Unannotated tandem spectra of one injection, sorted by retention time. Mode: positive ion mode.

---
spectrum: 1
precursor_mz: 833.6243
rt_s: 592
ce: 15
Mz: [819.0339, 747.7324, 831.5537, 681.2678, 129.1007, 717.0654, 675.4398, 86.0956, 662.3163, 702.8654, 538.9435, 820.2100, 745.3719, 827.4258, 781.6898, 608.8647, 777.8472, 718.3756, 779.5743, 524.6501, 721.0095, 768.5584, 801.7806, 786.4019, 762.2322, 613.3564, 793.4847, 788.9071]
int: [100, 94, 91, 89, 82, 74, 70, 69, 65, 62, 61, 61, 59, 59, 57, 57, 55, 55, 55, 54, 54, 53, 50, 49, 48, 47, 47, 46]

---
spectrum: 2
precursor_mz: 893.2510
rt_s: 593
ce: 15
Mz: [867.5021, 812.8093, 843.7893, 787.9875, 791.1255, 872.2807, 853.8155, 75.1039, 886.5028, 868.3547, 792.8837, 864.1552, 823.6518, 827.9813, 853.8000, 782.9306, 818.6335, 795.2487, 878.4443, 882.9125, 847.7666, 874.1984, 849.6503, 843.9241, 863.5279, 860.1029, 848.9887, 165.0670]
int: [100, 94, 89, 85, 80, 70, 69, 66, 62, 60, 59, 57, 56, 54, 54, 54, 52, 49, 47, 44, 44, 43, 40, 40, 40, 37, 37, 36]

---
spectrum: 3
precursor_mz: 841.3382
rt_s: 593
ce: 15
Mz: [288.9930, 706.9398, 722.3980, 827.2101, 819.2653, 70.0652, 839.8220, 830.3773, 830.5488, 831.6223, 781.8723, 810.4043, 213.8991, 814.6174, 129.1017, 631.9089, 717.4319, 818.8962, 824.3083, 367.8827, 786.0037, 824.8902, 789.2385, 120.0836, 835.9703, 86.0955, 84.0821, 735.0200]
int: [100, 99, 95, 94, 87, 80, 79, 76, 73, 73, 69, 67, 66, 63, 62, 62, 58, 56, 53, 52, 49, 48, 48, 47, 47, 46, 46, 46]

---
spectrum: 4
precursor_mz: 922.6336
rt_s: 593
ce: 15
Mz: [908.6332, 802.9375, 613.0186, 774.7863, 708.8123, 862.2992, 862.0234, 721.1433, 857.0894, 885.1240, 887.4421, 683.4481, 857.3390, 892.9041, 854.8381, 889.7461, 905.5519, 725.9145, 858.7538, 820.9050, 894.0359, 864.7847, 732.0975, 715.0344, 110.0734, 906.8626, 786.8212, 882.6892]
int: [100, 83, 74, 73, 72, 69, 67, 66, 55, 47, 47, 46, 45, 45, 45, 44, 42, 41, 38, 37, 37, 36, 35, 35, 34, 34, 33, 32]

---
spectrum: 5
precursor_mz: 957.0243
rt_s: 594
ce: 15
Mz: [906.5418, 881.8983, 946.5508, 953.8454, 839.4300, 705.0837, 898.0287, 773.4135, 836.9150, 929.7450, 842.1753, 943.0728, 732.7786, 882.7864, 880.4683, 874.6595, 890.4630, 858.3340, 952.3404, 953.9838, 858.5040, 655.7075, 755.9349, 951.3143, 950.6974, 841.3244, 705.3619, 828.6511]
int: [100, 77, 54, 46, 46, 46, 44, 42, 42, 40, 40, 39, 39, 37, 37, 37, 34, 33, 32, 32, 30, 29, 29, 28, 28, 26, 25, 25]

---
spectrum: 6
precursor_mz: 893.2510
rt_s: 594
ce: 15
Mz: [891.4619, 837.7892, 868.6266, 891.6492, 786.2428, 854.3848, 607.9263, 890.5989, 824.4944, 826.9854, 771.9978, 846.4582, 874.1487, 649.0836, 877.6814, 773.9658, 714.6956, 794.9691, 829.8087, 720.6393, 869.8223, 458.4809, 881.7204, 866.6254, 732.7875, 745.5439, 821.9673, 129.1023]
int: [100, 79, 77, 67, 61, 59, 57, 57, 52, 51, 50, 42, 41, 41, 41, 39, 38, 38, 36, 35, 35, 34, 33, 33, 32, 32, 31, 30]

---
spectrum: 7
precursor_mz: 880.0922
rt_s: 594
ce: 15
Mz: [864.6504, 755.1248, 874.3925, 832.1168, 852.6479, 724.6455, 868.0543, 844.2421, 736.0754, 843.3549, 84.0805, 773.7834, 853.5845, 840.7680, 120.0814, 853.5546, 875.7974, 769.5217, 867.4781, 875.6960, 837.0701, 520.0518, 706.3617, 837.6292, 853.9313, 877.4283, 694.0713, 792.4963]
int: [100, 72, 71, 57, 56, 46, 42, 39, 38, 38, 37, 36, 34, 34, 33, 33, 33, 33, 32, 31, 31, 30, 28, 28, 28, 27, 27, 26]

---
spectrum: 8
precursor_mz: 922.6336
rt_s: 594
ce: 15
Mz: [903.3512, 885.2465, 902.4611, 654.8068, 623.1960, 918.4172, 729.0058, 902.3128, 918.9735, 896.1119, 831.5984, 770.4017, 694.4729, 874.7982, 847.4575, 380.3595, 745.8591, 911.4668, 827.1887, 871.5049, 656.0322, 908.1570, 867.0037, 843.4445, 888.9432, 851.9287, 845.7314, 746.0743]
int: [100, 92, 68, 64, 57, 52, 50, 49, 48, 45, 41, 41, 40, 40, 40, 38, 37, 37, 36, 33, 31, 31, 30, 28, 27, 26, 26, 24]

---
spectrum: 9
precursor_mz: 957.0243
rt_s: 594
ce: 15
Mz: [930.1919, 820.5074, 954.3484, 953.2254, 686.2675, 687.3817, 933.8680, 923.4647, 807.2180, 885.8906, 799.3825, 952.2894, 921.4774, 86.0955, 721.7498, 939.7620, 136.0746, 931.9819, 791.3805, 877.3409, 895.2503, 852.6225, 716.2355, 905.9177, 949.2304, 678.9601, 761.8786, 799.0278]
int: [100, 98, 97, 89, 84, 76, 64, 62, 61, 59, 57, 57, 55, 54, 54, 53, 51, 51, 50, 50, 50, 48, 48, 46, 46, 45, 44, 44]

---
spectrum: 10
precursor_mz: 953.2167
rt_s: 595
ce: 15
Mz: [830.2432, 945.5158, 951.0490, 913.6003, 832.8019, 891.5203, 917.2861, 923.3256, 916.1631, 927.0485, 160.1754, 886.5869, 807.1055, 922.3626, 931.1792, 883.7274, 928.7702, 892.2643, 807.6706, 921.3089, 930.4223, 926.7574, 869.0064, 877.2123, 914.3880, 948.4033, 891.4824, 920.9022]
int: [100, 85, 80, 71, 66, 65, 62, 62, 61, 60, 57, 54, 53, 53, 53, 52, 51, 51, 51, 50, 49, 49, 49, 49, 48, 47, 47, 47]

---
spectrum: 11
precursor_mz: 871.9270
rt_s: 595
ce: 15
Mz: [802.9940, 860.4117, 804.7390, 649.9672, 868.4715, 830.8091, 713.3752, 735.4729, 855.0189, 819.9159, 723.2227, 833.1678, 830.1638, 749.7025, 845.2437, 612.7786, 828.1916, 848.1739, 240.1355, 765.0483, 414.1983, 866.7462, 159.0917, 740.2968, 120.0820, 815.5910, 831.8135, 837.0836]
int: [100, 94, 90, 88, 83, 81, 78, 78, 76, 75, 74, 71, 71, 66, 63, 62, 61, 61, 60, 60, 58, 55, 55, 49, 47, 47, 47, 47]

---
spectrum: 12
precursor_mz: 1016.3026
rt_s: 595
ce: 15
Mz: [296.9127, 888.9180, 935.1678, 991.5986, 776.7179, 772.9811, 820.8112, 325.9156, 792.5250, 890.8408, 702.4153, 973.6602, 841.8776, 845.0385, 253.2773, 907.2444, 919.1893, 997.5531, 975.6762, 870.2733, 893.3419, 827.2526, 844.1005, 948.8705, 86.0971, 774.1259, 898.6476, 991.5098]
int: [100, 77, 68, 67, 62, 54, 50, 49, 49, 48, 47, 47, 45, 42, 40, 37, 37, 37, 31, 30, 30, 29, 29, 29, 28, 28, 28, 28]

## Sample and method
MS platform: Waters SYNAPT G2-S
